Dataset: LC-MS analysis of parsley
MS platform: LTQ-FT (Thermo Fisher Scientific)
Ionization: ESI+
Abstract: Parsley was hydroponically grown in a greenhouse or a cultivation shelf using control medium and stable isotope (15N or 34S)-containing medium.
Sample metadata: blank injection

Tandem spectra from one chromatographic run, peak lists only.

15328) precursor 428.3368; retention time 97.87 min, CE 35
[153.8136, 97] | [156.0255, 76] | [163.1222, 87] | [164.1204, 94] | [170.9904, 109] | [209.1609, 80] | [212.1721, 173] | [226.0764, 69] | [228.1496, 95] | [237.0835, 193] | [239.2311, 100] | [249.1733, 129] | [252.1863, 86] | [264.2217, 115] | [267.0965, 90] | [268.1656, 343] | [280.1288, 117] | [281.8991, 151] | [296.0445, 487] | [302.3302, 157] | [324.3120, 160] | [340.2095, 141] | [354.2582, 162] | [368.2602, 273] | [379.3250, 235] | [384.1013, 234] | [384.8222, 83] | [391.9839, 291] | [393.1164, 173] | [397.4002, 79] | [401.3521, 155] | [409.3098, 240] | [410.3352, 1000] | [411.0064, 397] | [412.0453, 128] | [423.1412, 91]

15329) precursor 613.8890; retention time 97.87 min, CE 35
[197.2249, 203] | [235.2517, 172] | [268.9223, 265] | [280.9542, 139] | [292.9248, 202] | [307.1494, 251] | [325.0533, 243] | [351.3445, 264] | [364.2311, 198] | [365.2131, 227] | [381.4413, 178] | [405.4880, 238] | [407.3058, 261] | [423.2165, 179] | [425.3684, 312] | [439.4223, 244] | [441.3946, 165] | [446.4467, 165] | [451.3284, 150] | [453.4606, 234] | [481.3666, 223] | [483.3889, 264] | [508.4830, 179] | [523.3425, 329] | [526.5748, 193] | [537.1050, 159] | [539.4692, 299] | [542.2969, 182] | [551.6279, 160] | [553.1655, 237] | [563.3893, 242] | [567.5954, 182] | [568.7751, 274] | [578.3701, 318] | [595.5290, 1000] | [596.4645, 601]

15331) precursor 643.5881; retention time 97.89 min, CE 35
[267.0701, 155] | [321.2277, 101] | [339.1845, 117] | [341.0415, 215] | [345.6578, 105] | [367.1104, 120] | [372.0213, 160] | [410.2509, 90] | [419.3727, 119] | [423.2606, 140] | [425.3683, 202] | [441.2723, 89] | [445.0906, 180] | [455.5458, 105] | [459.3408, 181] | [463.1399, 185] | [473.3962, 125] | [475.2054, 92] | [479.2593, 170] | [497.0437, 94] | [512.2070, 89] | [513.2454, 114] | [536.3036, 95] | [539.3017, 128] | [541.4682, 111] | [555.3444, 91] | [563.6083, 245] | [567.3417, 166] | [568.8878, 133] | [569.5132, 225] | [575.9168, 128] | [583.3161, 492] | [585.2619, 142] | [606.9219, 115] | [625.3978, 1000] | [626.4807, 384]

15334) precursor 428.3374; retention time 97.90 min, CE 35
[137.0392, 47] | [151.1240, 53] | [176.8923, 61] | [184.9529, 45] | [195.2041, 102] | [203.0642, 65] | [237.2157, 51] | [242.2086, 92] | [243.1508, 49] | [245.2946, 35] | [268.2953, 98] | [269.2809, 42] | [295.0402, 52] | [296.2068, 68] | [312.1335, 58] | [316.2664, 100] | [318.3387, 99] | [328.9681, 48] | [339.4184, 101] | [340.4226, 109] | [342.2706, 33] | [352.2549, 43] | [353.1252, 125] | [354.1305, 80] | [361.2302, 184] | [365.6548, 75] | [368.2467, 137] | [381.4162, 56] | [382.3436, 66] | [387.2791, 89] | [392.2091, 194] | [393.0965, 199] | [399.9283, 33] | [409.3722, 73] | [410.3019, 1000] | [411.0937, 199]

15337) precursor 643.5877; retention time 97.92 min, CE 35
[253.1422, 109] | [271.2278, 76] | [305.0638, 105] | [317.0853, 114] | [341.3188, 103] | [346.2955, 82] | [353.3378, 82] | [355.2811, 249] | [356.3727, 112] | [371.9991, 121] | [377.2308, 93] | [381.2325, 136] | [385.4011, 103] | [387.2632, 104] | [411.2989, 81] | [439.1878, 76] | [441.4005, 85] | [467.2351, 78] | [495.3978, 134] | [503.5959, 78] | [505.3201, 129] | [513.3788, 129] | [525.1865, 71] | [538.6340, 92] | [545.3371, 91] | [555.4097, 168] | [567.3204, 91] | [581.1816, 108] | [582.1400, 89] | [583.3594, 166] | [585.2632, 134] | [592.1511, 119] | [597.6547, 128] | [607.3895, 146] | [608.3176, 134] | [625.5514, 1000]

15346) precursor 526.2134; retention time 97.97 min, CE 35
[181.1908, 124] | [209.2401, 108] | [222.2521, 78] | [234.9989, 87] | [266.3124, 73] | [295.2349, 114] | [322.3386, 75] | [339.2763, 77] | [353.2439, 213] | [355.3982, 98] | [381.2807, 75] | [391.3701, 71] | [393.8969, 187] | [395.4099, 105] | [411.3662, 171] | [412.0760, 96] | [423.5036, 227] | [424.4319, 101] | [428.0178, 189] | [436.4180, 112] | [437.3458, 228] | [441.3288, 88] | [447.2000, 94] | [451.2932, 101] | [453.3713, 111] | [465.4805, 181] | [466.8679, 169] | [467.6870, 94] | [477.1066, 101] | [479.1893, 219] | [479.9450, 147] | [490.4957, 71] | [493.9830, 109] | [508.1660, 1000] | [509.1213, 434] | [519.5336, 158]

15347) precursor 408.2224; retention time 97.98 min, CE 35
[122.9699, 68] | [124.8305, 24] | [139.0024, 21] | [160.9561, 37] | [178.0530, 53] | [186.2043, 80] | [197.1387, 36] | [220.9976, 52] | [235.1794, 27] | [249.0192, 93] | [261.2344, 55] | [277.2828, 46] | [287.8677, 40] | [289.8048, 50] | [307.2114, 21] | [308.3582, 47] | [320.1536, 27] | [331.2350, 22] | [337.2550, 41] | [345.7719, 128] | [346.4108, 33] | [348.3547, 201] | [349.1788, 37] | [350.3040, 198] | [355.3588, 31] | [359.3615, 34] | [361.4090, 166] | [364.3274, 81] | [367.1413, 30] | [373.9420, 23] | [389.4001, 93] | [390.3944, 1000] | [391.2428, 67] | [392.1956, 59]

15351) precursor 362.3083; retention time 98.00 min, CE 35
[137.8869, 52] | [169.0894, 33] | [176.9354, 94] | [193.9391, 94] | [201.0017, 26] | [209.1155, 78] | [231.9290, 36] | [236.9222, 39] | [259.9563, 48] | [270.9353, 45] | [276.1682, 87] | [277.3479, 49] | [280.8455, 42] | [288.2573, 29] | [298.0607, 59] | [305.1213, 124] | [311.3298, 29] | [312.3775, 74] | [318.1191, 74] | [319.2584, 59] | [330.6530, 75] | [334.3420, 45] | [344.1420, 1000] | [345.1261, 358]

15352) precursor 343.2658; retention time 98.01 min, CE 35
[123.0173, 23] | [136.9530, 33] | [211.1126, 24] | [255.0414, 65] | [268.8973, 22] | [301.2119, 21] | [307.3051, 32] | [325.2849, 1000]

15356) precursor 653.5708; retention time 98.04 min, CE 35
[201.1114, 115] | [219.0775, 157] | [249.0548, 72] | [323.2640, 139] | [325.0596, 62] | [326.9676, 107] | [351.3235, 125] | [355.2189, 209] | [369.1487, 112] | [371.3633, 89] | [373.1892, 136] | [383.3607, 395] | [389.3114, 124] | [401.2081, 172] | [421.1796, 90] | [443.4565, 173] | [463.4362, 73] | [465.3315, 89] | [495.4915, 115] | [507.4310, 64] | [521.4540, 132] | [523.4435, 248] | [540.7375, 66] | [549.3870, 92] | [551.2422, 120] | [565.3436, 107] | [579.5010, 167] | [593.4268, 249] | [595.5180, 207] | [599.8759, 84] | [607.5128, 154] | [612.1118, 70] | [618.5749, 64] | [634.8513, 229] | [635.6053, 1000] | [636.7274, 68]

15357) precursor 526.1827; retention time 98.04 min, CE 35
[222.1795, 151] | [241.1012, 160] | [255.3184, 151] | [267.1971, 287] | [291.3505, 257] | [295.1768, 200] | [309.2930, 140] | [321.0131, 262] | [327.8514, 215] | [349.4341, 155] | [351.2686, 132] | [354.4139, 155] | [357.4012, 133] | [363.2654, 141] | [367.8018, 150] | [379.2377, 128] | [393.3358, 363] | [395.4675, 306] | [413.3668, 211] | [416.3519, 159] | [422.2116, 137] | [427.1796, 257] | [428.4846, 134] | [437.1901, 181] | [438.4251, 242] | [450.3643, 164] | [455.2074, 137] | [466.3607, 558] | [467.1537, 252] | [478.3441, 126] | [479.8286, 440] | [490.2787, 167] | [491.3279, 213] | [507.3871, 903] | [508.3151, 797] | [509.3378, 1000]

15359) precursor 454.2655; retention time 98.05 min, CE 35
[170.9711, 178] | [194.0450, 124] | [214.1485, 116] | [246.2274, 183] | [263.1366, 124] | [265.0112, 147] | [281.1299, 124] | [296.1613, 155] | [306.3700, 209] | [323.2527, 192] | [324.2014, 124] | [338.3665, 108] | [340.2430, 188] | [341.3039, 124] | [348.1682, 186] | [354.1785, 449] | [363.9616, 1000] | [365.3078, 447] | [366.2943, 282] | [367.2137, 788] | [380.3340, 338] | [382.0131, 109] | [387.3968, 152] | [388.3452, 129] | [393.9864, 864] | [395.1740, 147] | [396.3333, 463] | [396.9512, 162] | [408.0632, 170] | [410.8775, 207] | [418.4920, 415] | [423.4116, 742] | [426.2210, 214] | [435.3454, 528] | [436.2556, 690] | [437.4370, 590]

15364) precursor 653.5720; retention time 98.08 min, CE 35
[201.0966, 106] | [219.0365, 103] | [324.9271, 86] | [327.2240, 107] | [355.1018, 125] | [363.0559, 122] | [367.2311, 100] | [369.1799, 133] | [381.2216, 88] | [383.3226, 348] | [389.3808, 87] | [401.2877, 123] | [403.1770, 113] | [409.2984, 80] | [419.3858, 83] | [421.5044, 89] | [425.3568, 131] | [439.2950, 122] | [443.2063, 99] | [453.4036, 87] | [461.1154, 216] | [463.3307, 74] | [477.3923, 114] | [479.2321, 135] | [493.4987, 73] | [509.4683, 98] | [549.4711, 119] | [565.3987, 82] | [576.2957, 74] | [590.4229, 82] | [593.3225, 166] | [599.4633, 107] | [617.0580, 88] | [618.3187, 204] | [635.4329, 1000] | [636.5007, 141]

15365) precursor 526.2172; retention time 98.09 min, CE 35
[197.1935, 97] | [232.8309, 101] | [253.1044, 107] | [267.3173, 92] | [280.2285, 168] | [293.2886, 130] | [310.1733, 104] | [335.2720, 118] | [336.0724, 94] | [359.0695, 156] | [386.4468, 111] | [393.3654, 81] | [399.1768, 198] | [408.4918, 317] | [411.2897, 96] | [414.2525, 78] | [434.9594, 92] | [436.3404, 183] | [437.3541, 83] | [438.3372, 360] | [447.7170, 115] | [449.4376, 125] | [450.7815, 103] | [451.6519, 79] | [463.3530, 86] | [464.7670, 126] | [466.2931, 176] | [467.2515, 596] | [468.2617, 218] | [479.7165, 118] | [489.7152, 92] | [490.4177, 81] | [494.4353, 185] | [507.3494, 817] | [508.0707, 646] | [509.1569, 1000]

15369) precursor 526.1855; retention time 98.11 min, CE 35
[151.1024, 60] | [189.8492, 63] | [268.7063, 65] | [282.0966, 63] | [283.0958, 146] | [314.2804, 75] | [320.2586, 78] | [325.1336, 142] | [327.3701, 77] | [341.1841, 69] | [352.1682, 75] | [360.1812, 69] | [366.1470, 81] | [380.1911, 81] | [392.7214, 119] | [394.0586, 103] | [410.4901, 102] | [411.6722, 114] | [423.2393, 99] | [431.2816, 63] | [435.4950, 92] | [436.3495, 146] | [438.2629, 89] | [440.1229, 98] | [446.9630, 126] | [448.1841, 82] | [451.5466, 282] | [465.5247, 141] | [466.3430, 102] | [480.0414, 84] | [482.5547, 128] | [494.4066, 171] | [507.4228, 1000] | [508.3831, 949] | [509.2060, 823] | [510.6204, 87]

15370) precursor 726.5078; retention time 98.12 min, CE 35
[253.1350, 84] | [255.1526, 90] | [273.3065, 77] | [339.0609, 137] | [366.2734, 72] | [417.1387, 83] | [432.2404, 138] | [436.4940, 243] | [477.2340, 131] | [507.3799, 81] | [543.5593, 73] | [556.1037, 74] | [584.6931, 278] | [596.2789, 114] | [597.5424, 1000] | [599.4315, 78] | [603.3558, 172] | [605.3825, 88] | [615.5606, 113] | [639.1486, 105] | [645.5945, 110] | [647.5675, 81] | [666.5892, 203] | [673.5306, 145] | [678.4318, 111] | [680.3735, 84] | [682.6580, 81] | [683.9855, 80] | [690.8714, 93] | [691.5229, 81] | [694.9739, 176] | [696.0163, 76] | [697.6015, 83] | [706.0875, 148] | [708.5223, 562] | [709.3163, 386]

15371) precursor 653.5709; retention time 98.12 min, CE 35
[200.9100, 100] | [204.9728, 82] | [215.0344, 116] | [297.3531, 66] | [307.3575, 105] | [343.2403, 107] | [371.1788, 85] | [383.2892, 323] | [389.2509, 76] | [401.3921, 169] | [407.1662, 114] | [409.3851, 65] | [421.3083, 69] | [423.2369, 61] | [425.2803, 74] | [431.1302, 62] | [439.3845, 66] | [443.3279, 82] | [445.4670, 63] | [455.1837, 52] | [479.5569, 54] | [481.3675, 59] | [521.2846, 56] | [535.3278, 114] | [537.4370, 81] | [541.4268, 82] | [557.4720, 54] | [565.2031, 66] | [577.3185, 64] | [579.4105, 76] | [593.6085, 174] | [599.5255, 68] | [607.4496, 90] | [618.6847, 72] | [635.4013, 1000] | [636.2538, 108]

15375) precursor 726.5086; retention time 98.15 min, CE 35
[289.2691, 93] | [293.9378, 161] | [323.3271, 102] | [327.2033, 88] | [329.3695, 108] | [347.2924, 201] | [349.3918, 88] | [395.2023, 102] | [413.4461, 106] | [438.1586, 111] | [450.2998, 86] | [455.7003, 128] | [481.7114, 83] | [485.2993, 101] | [504.6007, 82] | [519.5576, 97] | [538.2579, 99] | [551.3571, 197] | [584.2712, 91] | [597.5323, 1000] | [617.2250, 92] | [626.8570, 156] | [639.3231, 290] | [640.2986, 90] | [641.6432, 106] | [652.2783, 99] | [655.1932, 140] | [659.9108, 94] | [668.8647, 122] | [677.4207, 330] | [681.2982, 324] | [691.0770, 283] | [695.2773, 161] | [707.7440, 448] | [708.6446, 947] | [709.3397, 831]

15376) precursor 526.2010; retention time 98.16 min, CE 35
[177.0625, 168] | [223.0956, 58] | [241.1770, 70] | [257.0959, 60] | [263.0029, 58] | [273.0917, 131] | [281.0323, 58] | [295.3680, 73] | [295.9891, 77] | [324.1526, 58] | [327.1748, 202] | [339.1791, 112] | [352.2348, 112] | [366.2682, 66] | [371.4019, 209] | [378.3319, 86] | [381.9995, 59] | [383.4061, 74] | [394.4056, 145] | [420.2261, 139] | [421.4528, 64] | [438.3674, 91] | [449.1210, 85] | [451.3541, 112] | [452.5433, 132] | [463.5677, 169] | [465.3096, 121] | [466.3706, 231] | [467.5342, 115] | [476.1816, 126] | [482.5866, 83] | [490.4642, 64] | [495.0901, 70] | [507.3115, 1000] | [508.3857, 534] | [509.3591, 604]

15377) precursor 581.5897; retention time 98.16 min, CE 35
[235.0561, 55] | [237.2118, 43] | [274.9423, 48] | [282.2905, 1000] | [283.3292, 378] | [294.9233, 101] | [296.2777, 41] | [307.3103, 44] | [321.2809, 83] | [337.2645, 67] | [351.1601, 48] | [353.3955, 57] | [365.4351, 48] | [371.3091, 83] | [377.2570, 52] | [405.3663, 64] | [423.2124, 42] | [427.3025, 55] | [435.4543, 236] | [449.4497, 42] | [459.6807, 52] | [461.3598, 46] | [463.3281, 41] | [477.4146, 91] | [491.2542, 44] | [493.3089, 151] | [507.3329, 106] | [521.3235, 285] | [523.5176, 89] | [535.4001, 74] | [537.4452, 119] | [545.0794, 68] | [545.8090, 58] | [562.8292, 245] | [563.6176, 673] | [564.6578, 307]

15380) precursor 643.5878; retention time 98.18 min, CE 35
[205.1631, 126] | [209.1363, 105] | [253.0978, 119] | [300.9938, 125] | [335.2501, 110] | [375.3681, 139] | [380.4501, 92] | [381.1758, 94] | [383.2772, 212] | [396.7128, 112] | [399.0471, 95] | [431.2296, 110] | [442.3499, 101] | [459.5115, 102] | [461.2158, 187] | [462.4619, 90] | [465.5467, 240] | [481.0681, 107] | [503.4107, 104] | [511.4277, 178] | [541.2752, 157] | [557.4474, 215] | [569.5331, 193] | [571.4545, 170] | [576.9649, 131] | [582.6496, 104] | [584.6038, 140] | [600.3486, 115] | [604.6398, 95] | [608.6025, 654] | [609.3032, 604] | [612.3277, 134] | [615.8439, 124] | [626.5757, 1000] | [627.4039, 897] | [635.6482, 164]

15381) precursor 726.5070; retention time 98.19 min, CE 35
[289.3484, 88] | [337.6753, 60] | [365.3784, 59] | [370.1816, 95] | [390.3822, 162] | [433.6776, 61] | [445.4304, 167] | [472.1791, 125] | [475.3508, 84] | [483.5655, 71] | [493.3676, 73] | [505.5273, 56] | [517.3259, 54] | [540.3227, 61] | [567.2153, 55] | [568.4849, 56] | [583.4216, 59] | [585.2387, 104] | [592.4918, 63] | [594.5408, 127] | [597.5774, 710] | [624.4877, 56] | [627.4986, 59] | [631.4474, 85] | [650.4848, 66] | [651.8309, 66] | [666.5176, 68] | [673.4222, 96] | [676.4353, 63] | [681.2805, 271] | [682.5326, 120] | [690.6598, 420] | [691.4131, 101] | [708.0828, 542] | [708.9965, 1000] | [709.7778, 323]

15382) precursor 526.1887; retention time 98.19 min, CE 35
[164.1742, 179] | [195.1801, 192] | [196.0606, 105] | [207.2180, 136] | [210.1401, 125] | [221.2198, 136] | [237.9798, 145] | [253.1771, 280] | [254.7461, 216] | [280.3071, 112] | [283.2931, 412] | [291.0760, 105] | [293.2513, 224] | [306.2877, 176] | [311.3323, 294] | [317.2006, 132] | [319.1862, 149] | [320.3280, 152] | [321.0306, 118] | [396.9003, 158] | [404.4703, 123] | [420.0799, 215] | [423.1874, 137] | [436.2827, 176] | [451.7817, 112] | [457.3893, 140] | [465.0975, 106] | [466.2423, 455] | [482.5400, 117] | [490.2047, 124] | [491.4940, 258] | [492.4760, 337] | [498.9976, 192] | [507.5388, 1000] | [508.2742, 665] | [509.4443, 770]

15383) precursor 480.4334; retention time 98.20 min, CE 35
[189.0934, 111] | [249.2491, 102] | [252.2960, 118] | [273.3001, 93] | [289.2950, 71] | [295.2518, 161] | [305.2087, 112] | [307.0845, 57] | [308.3513, 66] | [322.2386, 137] | [324.2370, 91] | [325.2772, 63] | [335.3549, 60] | [336.3340, 84] | [338.8904, 83] | [362.2133, 65] | [364.2994, 164] | [366.0847, 221] | [375.3443, 116] | [376.2526, 185] | [377.3302, 133] | [383.2568, 87] | [387.3891, 68] | [392.9343, 142] | [393.6919, 150] | [403.4276, 62] | [406.3564, 229] | [420.4444, 229] | [421.2758, 186] | [422.4745, 579] | [423.4033, 238] | [435.0442, 254] | [436.3539, 84] | [444.4723, 179] | [462.4140, 1000] | [463.3034, 245]

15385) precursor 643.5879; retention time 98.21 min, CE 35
[267.0587, 131] | [309.3708, 106] | [319.1567, 112] | [323.3207, 60] | [327.3007, 66] | [336.9825, 56] | [342.2281, 110] | [345.3154, 70] | [365.1865, 117] | [372.8845, 112] | [381.1124, 64] | [398.4400, 74] | [402.3765, 54] | [443.2286, 100] | [459.3541, 69] | [469.3788, 95] | [496.2161, 70] | [502.6888, 62] | [503.4353, 77] | [511.1295, 65] | [513.2457, 123] | [545.5912, 111] | [556.2497, 52] | [558.4846, 58] | [568.4346, 67] | [585.3657, 214] | [587.0511, 357] | [590.9933, 178] | [594.8506, 54] | [598.2944, 104] | [599.4676, 125] | [600.8384, 197] | [601.5303, 66] | [609.4432, 383] | [626.3001, 1000] | [627.3663, 325]

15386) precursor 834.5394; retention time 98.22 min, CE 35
[261.1348, 49] | [313.2592, 457] | [317.0820, 80] | [335.2270, 491] | [351.2484, 54] | [353.4261, 219] | [356.0199, 42] | [409.2521, 62] | [422.4595, 44] | [451.0515, 83] | [465.3848, 101] | [487.1212, 37] | [525.1631, 48] | [539.1802, 507] | [561.3279, 334] | [571.5573, 40] | [573.3419, 1000] | [590.6807, 85] | [591.3878, 668] | [612.5438, 38] | [630.1241, 39] | [644.4891, 43] | [645.6848, 71] | [657.5545, 39] | [662.7090, 38] | [664.6548, 40] | [675.5302, 52] | [676.8501, 53] | [681.6835, 50] | [691.7591, 36] | [745.4944, 149] | [781.3936, 96] | [799.2048, 276] | [816.2736, 266] | [817.1501, 916] | [817.7883, 98]

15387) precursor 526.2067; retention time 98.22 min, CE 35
[179.0795, 86] | [195.8667, 190] | [197.1101, 87] | [239.2451, 117] | [266.1988, 105] | [267.2194, 278] | [274.3457, 162] | [284.2994, 147] | [300.3008, 112] | [319.2248, 108] | [323.4000, 135] | [338.2946, 129] | [341.1498, 204] | [352.3794, 129] | [380.1956, 205] | [382.4606, 219] | [384.9554, 105] | [394.2988, 317] | [410.4865, 117] | [426.1751, 86] | [428.4031, 140] | [437.4999, 92] | [438.1727, 203] | [442.1052, 99] | [452.4203, 156] | [453.9448, 105] | [465.7599, 92] | [467.4099, 161] | [468.2052, 207] | [468.8667, 99] | [490.7446, 144] | [494.0975, 121] | [496.0499, 116] | [507.4207, 803] | [508.3112, 692] | [509.2941, 1000]

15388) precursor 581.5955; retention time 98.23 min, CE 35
[235.1600, 110] | [261.2735, 98] | [265.1037, 83] | [282.2815, 826] | [293.2296, 118] | [299.3153, 122] | [311.2205, 118] | [326.7888, 86] | [335.3373, 113] | [337.2532, 104] | [349.1984, 143] | [365.2836, 137] | [369.2172, 90] | [377.3542, 136] | [378.8206, 177] | [393.1965, 105] | [395.1733, 116] | [407.4479, 120] | [421.2289, 212] | [435.3615, 577] | [437.3929, 168] | [449.3812, 208] | [451.2349, 108] | [461.4144, 82] | [493.3837, 274] | [507.3167, 98] | [521.3320, 491] | [523.2537, 189] | [527.4659, 176] | [535.0206, 129] | [544.9548, 146] | [545.5850, 224] | [549.4097, 83] | [563.3303, 1000] | [564.0314, 86] | [564.6423, 450]

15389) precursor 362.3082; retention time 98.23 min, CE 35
[125.1477, 34] | [150.8929, 37] | [169.0151, 36] | [170.9542, 54] | [180.0078, 32] | [185.2311, 34] | [189.8420, 36] | [193.2491, 27] | [197.1668, 67] | [258.1761, 76] | [261.1597, 38] | [262.8687, 23] | [296.0547, 31] | [309.2600, 21] | [312.9294, 75] | [316.3028, 53] | [318.2342, 89] | [319.1494, 28] | [326.2400, 75] | [334.0692, 26] | [337.4128, 23] | [344.3393, 1000] | [345.1856, 191]

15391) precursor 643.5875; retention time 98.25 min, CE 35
[191.1128, 112] | [197.0422, 209] | [214.9681, 224] | [237.1347, 187] | [295.1587, 104] | [357.1696, 258] | [371.9890, 102] | [378.9828, 102] | [422.2518, 147] | [441.4911, 94] | [453.2639, 208] | [455.1141, 131] | [456.4309, 126] | [457.3764, 140] | [459.4732, 176] | [497.8062, 205] | [515.6122, 181] | [517.8323, 237] | [532.3299, 114] | [536.8106, 139] | [543.4952, 97] | [546.1899, 228] | [557.3755, 98] | [558.6588, 146] | [563.1642, 117] | [568.1276, 121] | [578.4455, 104] | [583.6039, 146] | [584.2964, 214] | [585.3998, 268] | [586.6382, 171] | [589.7029, 104] | [598.4918, 245] | [608.5009, 518] | [626.4183, 900] | [627.2861, 1000]

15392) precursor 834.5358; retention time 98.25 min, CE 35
[261.1330, 133] | [313.3106, 448] | [317.3840, 104] | [331.0867, 56] | [335.3835, 323] | [358.1879, 27] | [391.2243, 24] | [432.4453, 25] | [451.4059, 74] | [463.4532, 50] | [465.2932, 44] | [481.5060, 37] | [529.2973, 25] | [539.0514, 118] | [561.3566, 132] | [572.9162, 58] | [573.5507, 810] | [575.5397, 32] | [578.1931, 27] | [588.5798, 28] | [591.2016, 750] | [595.8077, 42] | [608.2239, 110] | [615.6863, 30] | [639.6684, 30] | [713.3220, 24] | [717.8143, 27] | [745.6526, 57] | [756.7247, 32] | [759.9905, 35] | [774.4022, 147] | [781.2247, 118] | [788.3685, 30] | [799.4089, 322] | [816.2835, 169] | [817.3231, 1000]

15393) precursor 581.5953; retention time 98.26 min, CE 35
[268.2460, 154] | [282.2751, 873] | [296.3579, 143] | [299.2837, 183] | [305.0569, 152] | [307.1595, 164] | [323.0928, 181] | [349.3105, 177] | [351.4279, 140] | [363.4422, 136] | [365.3420, 180] | [393.3344, 181] | [407.3071, 247] | [409.3249, 295] | [411.2958, 208] | [419.3232, 199] | [423.2097, 191] | [435.4586, 418] | [447.0858, 138] | [451.2163, 223] | [465.2192, 364] | [467.4443, 386] | [477.4518, 166] | [479.4904, 458] | [481.1685, 250] | [493.3264, 308] | [503.3206, 138] | [507.4246, 282] | [521.3779, 1000] | [523.2884, 273] | [545.3095, 338] | [550.1270, 191] | [551.2685, 450] | [562.9697, 980] | [563.6562, 936] | [564.5466, 918]

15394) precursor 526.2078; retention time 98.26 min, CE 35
[249.0850, 145] | [254.2202, 324] | [265.1806, 243] | [269.1375, 132] | [271.2682, 148] | [278.3248, 118] | [282.9782, 124] | [295.1451, 207] | [312.1123, 163] | [327.2270, 198] | [337.3347, 161] | [339.3619, 177] | [341.0621, 226] | [351.4317, 154] | [354.2061, 217] | [365.3362, 142] | [377.8391, 226] | [380.2663, 176] | [381.9508, 119] | [412.3591, 129] | [422.2803, 392] | [424.3943, 123] | [435.4302, 243] | [437.5099, 243] | [441.4334, 283] | [447.4685, 259] | [451.3625, 196] | [466.2708, 409] | [467.3304, 141] | [468.3683, 275] | [472.2728, 258] | [480.8344, 214] | [507.5720, 1000] | [508.4427, 840] | [509.4639, 827] | [521.3723, 137]

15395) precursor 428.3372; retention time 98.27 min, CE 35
[154.0565, 84] | [180.2213, 88] | [181.0054, 81] | [195.1202, 141] | [202.9511, 141] | [254.9669, 78] | [266.0524, 134] | [267.2376, 174] | [279.2207, 215] | [282.2349, 225] | [293.0862, 135] | [296.1329, 249] | [299.2461, 93] | [301.0834, 113] | [308.9644, 103] | [310.0352, 366] | [315.3174, 231] | [316.3528, 414] | [324.2780, 169] | [325.9601, 166] | [336.1145, 294] | [339.7149, 171] | [341.1429, 137] | [343.3027, 87] | [370.0050, 702] | [379.1445, 92] | [383.4119, 75] | [384.1184, 88] | [392.3065, 280] | [393.1285, 184] | [395.3882, 74] | [397.1175, 71] | [400.1270, 116] | [410.1472, 1000] | [411.0028, 388] | [412.3591, 231]

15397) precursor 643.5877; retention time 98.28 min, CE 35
[297.0453, 169] | [311.3350, 125] | [341.1829, 109] | [355.1581, 141] | [365.2820, 99] | [367.2972, 117] | [369.2002, 179] | [371.3724, 147] | [381.1961, 155] | [397.2631, 210] | [399.3364, 87] | [404.1956, 100] | [408.0463, 94] | [421.2527, 100] | [425.4143, 136] | [443.1132, 104] | [444.4610, 130] | [453.2859, 86] | [472.0406, 114] | [499.2520, 164] | [513.1942, 102] | [521.3038, 103] | [525.3046, 91] | [537.2402, 92] | [567.1496, 106] | [581.3158, 92] | [583.3311, 170] | [585.5101, 202] | [599.5259, 288] | [607.9155, 104] | [608.6320, 86] | [613.2592, 95] | [615.4825, 86] | [619.6279, 104] | [625.5205, 1000] | [626.5861, 211]

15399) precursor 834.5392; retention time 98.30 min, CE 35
[250.1048, 40] | [261.2227, 80] | [262.1654, 50] | [283.1090, 46] | [288.9728, 39] | [313.3354, 914] | [317.3560, 83] | [331.0473, 68] | [335.3019, 363] | [416.2664, 34] | [433.3030, 94] | [451.4499, 38] | [487.0681, 128] | [512.9672, 34] | [517.5614, 83] | [526.5503, 55] | [539.3369, 628] | [561.2782, 338] | [573.5184, 912] | [591.3044, 1000] | [608.5903, 136] | [631.9632, 42] | [646.1448, 41] | [657.4832, 102] | [688.3121, 35] | [716.2968, 34] | [725.4714, 37] | [730.9636, 35] | [745.3130, 79] | [774.5517, 175] | [776.5068, 58] | [781.3854, 118] | [797.5560, 52] | [799.3546, 502] | [816.6642, 280] | [817.3281, 987]

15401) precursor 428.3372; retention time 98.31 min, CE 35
[122.9310, 92] | [124.0442, 85] | [128.1078, 67] | [157.9908, 180] | [182.0745, 203] | [183.0736, 135] | [184.9887, 113] | [206.0619, 75] | [254.9904, 126] | [280.1295, 147] | [288.0593, 75] | [297.2899, 96] | [315.3515, 85] | [316.2412, 344] | [324.3909, 88] | [326.3062, 107] | [344.3160, 96] | [348.8317, 78] | [350.9868, 140] | [354.2177, 235] | [361.1940, 106] | [366.3005, 239] | [368.2271, 135] | [370.1009, 188] | [378.8321, 107] | [379.7906, 308] | [382.3306, 75] | [384.4539, 171] | [392.4496, 342] | [397.1440, 258] | [400.4325, 111] | [407.4789, 340] | [409.3130, 106] | [410.3414, 1000] | [411.2252, 219] | [411.9931, 60]

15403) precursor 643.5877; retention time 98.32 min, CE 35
[313.0928, 95] | [330.3358, 118] | [337.0762, 127] | [339.2880, 146] | [355.2634, 102] | [365.1611, 183] | [371.3690, 147] | [372.1503, 149] | [391.1005, 150] | [393.0729, 135] | [401.3161, 230] | [439.2283, 135] | [452.5189, 104] | [453.5139, 154] | [455.4810, 111] | [459.0277, 113] | [471.3469, 135] | [497.4125, 100] | [509.3533, 319] | [521.7864, 100] | [523.0811, 109] | [525.0827, 201] | [543.6310, 187] | [547.5456, 92] | [555.0378, 95] | [555.8174, 133] | [563.4024, 151] | [567.1551, 188] | [569.3884, 235] | [583.1741, 211] | [584.4301, 132] | [593.9483, 180] | [606.8417, 177] | [607.8716, 232] | [625.5004, 1000] | [626.5045, 335]

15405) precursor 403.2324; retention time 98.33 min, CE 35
[122.9116, 29] | [137.1620, 79] | [152.8407, 28] | [197.1181, 192] | [201.2013, 30] | [211.0808, 82] | [213.2714, 27] | [216.8733, 62] | [234.9263, 45] | [237.2716, 54] | [247.1519, 36] | [255.1419, 219] | [259.2472, 37] | [268.0659, 47] | [269.1464, 41] | [271.0743, 185] | [272.7911, 159] | [283.3054, 83] | [287.1510, 62] | [303.1257, 33] | [307.0961, 26] | [315.3474, 68] | [327.2072, 173] | [328.8593, 1000] | [339.0694, 28] | [342.9604, 58] | [345.3591, 224] | [356.9211, 37] | [359.1139, 68] | [361.0949, 101] | [366.8047, 42] | [368.0139, 34] | [373.2408, 48] | [384.7610, 175] | [385.3650, 298] | [386.2952, 96]

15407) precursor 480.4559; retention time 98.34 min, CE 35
[207.1002, 74] | [222.9515, 82] | [251.0002, 243] | [255.1130, 126] | [265.0988, 139] | [281.0495, 75] | [285.3022, 134] | [295.1434, 70] | [308.2008, 126] | [319.3778, 66] | [322.2419, 86] | [329.2254, 97] | [350.2213, 228] | [366.2757, 90] | [375.2536, 74] | [381.2347, 87] | [392.3890, 206] | [393.3061, 144] | [395.2702, 87] | [402.4348, 83] | [417.3910, 82] | [418.2450, 88] | [419.3246, 207] | [420.2281, 107] | [420.8484, 72] | [422.2724, 182] | [423.3738, 164] | [425.4308, 66] | [431.2159, 69] | [432.3045, 79] | [434.3219, 67] | [435.0155, 69] | [436.2514, 86] | [445.1001, 143] | [462.3524, 1000] | [463.3909, 756]
